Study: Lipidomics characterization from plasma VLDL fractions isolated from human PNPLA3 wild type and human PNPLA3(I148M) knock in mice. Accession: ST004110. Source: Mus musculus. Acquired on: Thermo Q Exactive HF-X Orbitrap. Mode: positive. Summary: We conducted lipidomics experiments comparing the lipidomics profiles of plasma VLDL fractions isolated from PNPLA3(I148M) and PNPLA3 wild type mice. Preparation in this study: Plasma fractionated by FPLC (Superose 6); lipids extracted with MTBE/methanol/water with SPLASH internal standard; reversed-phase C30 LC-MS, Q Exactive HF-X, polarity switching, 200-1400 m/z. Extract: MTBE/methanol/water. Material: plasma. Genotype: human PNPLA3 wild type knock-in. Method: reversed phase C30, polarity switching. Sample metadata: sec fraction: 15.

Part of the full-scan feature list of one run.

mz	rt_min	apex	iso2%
908.974	24.43	1.4e5	-
573.901	24.45	3.3e5	-
669.629	24.45	1.7e5	-
251.125	24.45	1.7e5	-
329.245	24.45	1.7e5	-
1044.032	24.45	1.6e5	-
674.620	24.45	1.6e5	-
224.946	24.46	1.9e5	-
224.150	24.46	1.7e5	-
339.214	24.46	1.4e5	-
668.618	24.48	2.1e5	-
340.332	24.48	2.0e5	-
408.333	24.48	2.0e5	-
429.319	24.48	1.3e5	-
255.218	24.49	1.8e5	-
211.097	24.49	1.7e5	-
210.170	24.49	1.4e5	-
1098.089	24.52	4.1e5	-
705.591	24.52	2.8e5	-
751.633	24.52	2.6e5	-
267.144	24.52	1.9e5	-
320.256	24.52	1.8e5	-
259.152	24.52	1.4e5	-
466.377	24.52	1.2e5	-
679.635	24.53	2.4e5	-
210.099	24.53	1.8e5	-
561.572	24.53	1.4e5	-
216.146	24.53	1.3e5	-
365.155	24.53	1.1e5	-
1100.095	24.55	2.2e5	-
224.947	24.55	1.9e5	-
275.147	24.55	1.8e5	-
357.152	24.55	1.7e5	-
969.890	24.55	1.6e5	-
230.175	24.55	1.4e5	-
321.264	24.56	2.2e5	-
365.192	24.56	1.7e5	-
309.154	24.56	1.7e5	-
207.085	24.58	3.7e5	-
210.085	24.58	1.9e5	-
